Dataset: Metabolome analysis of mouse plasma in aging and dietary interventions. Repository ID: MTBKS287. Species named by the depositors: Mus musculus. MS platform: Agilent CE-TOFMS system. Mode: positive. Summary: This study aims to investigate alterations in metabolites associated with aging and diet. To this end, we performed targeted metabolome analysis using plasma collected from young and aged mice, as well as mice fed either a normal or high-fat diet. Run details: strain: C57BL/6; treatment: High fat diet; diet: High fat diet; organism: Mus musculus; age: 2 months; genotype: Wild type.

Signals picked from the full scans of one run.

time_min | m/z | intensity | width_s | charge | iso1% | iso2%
2.94 | 125.039 | 2.6e3 | 11 | - | - | -
2.96 | 66.766 | 4.0e3 | 9 | - | - | -
2.97 | 66.024 | 8.9e3 | 8 | - | - | -
2.98 | 93.051 | 3.7e3 | 25 | - | - | -
2.99 | 66.181 | 1.3e4 | 5 | - | - | -
3.01 | 165.063 | 3.9e3 | 4 | - | - | -
3.02 | 66.390 | 5.7e3 | 3 | - | - | -
3.02 | 66.606 | 4.6e3 | 8 | - | - | -
3.03 | 65.944 | 9.9e3 | 7 | - | - | -
3.03 | 425.213 | 6.9e3 | 37 | - | - | -
3.03 | 66.343 | 6.5e3 | 5 | - | - | -
3.04 | 68.020 | 4.2e3 | 28 | - | - | -
3.05 | 165.059 | 3.9e3 | 10 | - | - | -
3.06 | 66.436 | 6.3e3 | 8 | - | - | -
3.07 | 66.441 | 5.7e3 | 6 | - | - | -
3.08 | 66.625 | 4.5e3 | 13 | - | - | -
3.08 | 162.990 | 4.1e3 | 16 | - | - | -
3.09 | 164.991 | 2.6e3 | 3 | - | - | -
3.11 | 66.837 | 3.7e3 | 5 | - | - | -
3.16 | 67.026 | 3.2e3 | 5 | - | - | -
3.17 | 55.037 | 1.1e4 | 20 | - | - | -
3.17 | 151.089 | 4.0e3 | 10 | - | - | -
3.17 | 107.069 | 3.9e3 | 16 | - | - | -
3.17 | 67.266 | 2.7e3 | 8 | - | - | -
3.18 | 66.029 | 8.8e3 | 8 | - | - | -
3.18 | 66.578 | 4.8e3 | 4 | - | - | -
3.18 | 66.964 | 3.4e3 | 9 | - | - | -
3.21 | 65.808 | 1.2e4 | 5 | - | - | -
3.22 | 151.095 | 4.1e3 | 17 | - | - | -
3.23 | 87.080 | 2.8e3 | 52 | - | - | -
3.24 | 197.229 | 2.6e3 | 70 | - | - | -
3.25 | 162.996 | 3.2e3 | 10 | - | - | -
3.26 | 67.200 | 3.3e3 | 6 | - | - | -
3.26 | 67.021 | 3.1e3 | 7 | - | - | -
3.27 | 85.027 | 5.1e3 | 371 | - | - | -
3.28 | 165.059 | 4.4e3 | 3 | - | - | -
3.28 | 67.162 | 3.3e3 | 9 | - | - | -
3.29 | 65.921 | 9.7e3 | 9 | - | - | -
3.29 | 107.073 | 3.7e3 | 4 | - | - | -
3.31 | 129.034 | 2.7e3 | 365 | - | - | -
3.31 | 297.239 | 2.6e3 | 8 | - | - | -
3.32 | 93.052 | 3.6e3 | 18 | - | - | -
3.33 | 68.022 | 3.9e3 | 7 | - | - | -
3.36 | 66.446 | 5.9e3 | 5 | - | - | -
3.37 | 66.324 | 6.6e3 | 5 | - | - | -
3.37 | 93.053 | 3.6e3 | 19 | - | - | -
3.38 | 153.031 | 6.5e3 | 71 | - | - | -
3.38 | 66.756 | 3.8e3 | 7 | - | - | -
3.38 | 162.996 | 3.1e3 | 6 | - | - | -
3.38 | 164.984 | 2.6e3 | 7 | - | - | -
3.42 | 93.050 | 3.6e3 | 4 | - | - | -
3.45 | 65.977 | 9.1e3 | 5 | - | - | -
3.45 | 67.285 | 2.8e3 | 7 | - | - | -
3.46 | 66.230 | 8.1e3 | 3 | - | - | -
3.51 | 66.024 | 8.7e3 | 5 | - | - | -
3.51 | 66.813 | 3.9e3 | 6 | - | - | -
3.52 | 162.996 | 3.3e3 | 5 | - | - | -
3.52 | 117.009 | 3.1e3 | 25 | - | - | -
3.53 | 425.220 | 6.6e3 | 7 | - | - | -
3.53 | 116.986 | 4.5e3 | 105 | - | - | -
3.53 | 68.019 | 3.8e3 | 7 | - | - | -
3.53 | 297.239 | 3.1e3 | 10 | - | - | -
3.53 | 83.149 | 2.8e3 | 12 | - | - | -
3.57 | 377.330 | 3.4e3 | 223 | - | - | -
3.58 | 107.072 | 3.7e3 | 15 | - | - | -
3.62 | 67.257 | 2.7e3 | 8 | - | - | -
3.63 | 67.026 | 3.3e3 | 9 | - | - | -
3.65 | 66.728 | 4.1e3 | 6 | - | - | -
3.65 | 162.995 | 3.4e3 | 9 | - | - | -
3.68 | 68.022 | 3.8e3 | 7 | - | - | -
3.68 | 66.846 | 3.5e3 | 5 | - | - | -
3.68 | 179.028 | 2.7e3 | 221 | - | - | -
3.68 | 83.149 | 2.7e3 | 9 | - | - | -
3.71 | 55.037 | 1.0e4 | 21 | - | - | -
3.71 | 107.072 | 3.8e3 | 3 | - | - | -
3.72 | 66.352 | 6.5e3 | 8 | - | - | -
3.72 | 93.049 | 3.7e3 | 11 | - | - | -
3.73 | 116.986 | 3.8e3 | 3 | - | - | -
3.73 | 66.794 | 3.7e3 | 9 | - | - | -
3.73 | 66.969 | 3.1e3 | 4 | - | - | -
3.74 | 151.089 | 4.4e3 | 4 | 1 | 13 | -
3.74 | 457.347 | 2.7e3 | 6 | - | - | -
3.75 | 66.545 | 5.0e3 | 5 | - | - | -
3.76 | 107.069 | 3.8e3 | 17 | - | - | -
3.78 | 66.479 | 5.2e3 | 5 | - | - | -
3.78 | 385.291 | 2.8e3 | 33 | - | - | -
3.79 | 66.029 | 8.8e3 | 9 | - | - | -
3.81 | 151.095 | 4.0e3 | 9 | - | - | -
3.82 | 66.160 | 1.3e4 | 11 | - | - | -
3.82 | 297.239 | 2.7e3 | 9 | - | - | -
3.83 | 425.213 | 6.9e3 | 19 | - | - | -
3.87 | 165.063 | 4.6e3 | 55 | - | - | -
3.89 | 116.996 | 4.4e3 | 7 | - | - | -
3.91 | 97.212 | 2.7e3 | 7 | - | - | -
3.92 | 66.606 | 4.8e3 | 7 | - | - | -
3.92 | 162.996 | 3.2e3 | 9 | - | - | -
3.93 | 425.219 | 6.8e3 | 6 | - | - | -
3.93 | 116.986 | 4.2e3 | 3 | - | - | -
3.93 | 83.149 | 2.6e3 | 8 | - | - | -
3.95 | 93.052 | 3.5e3 | 30 | - | - | -
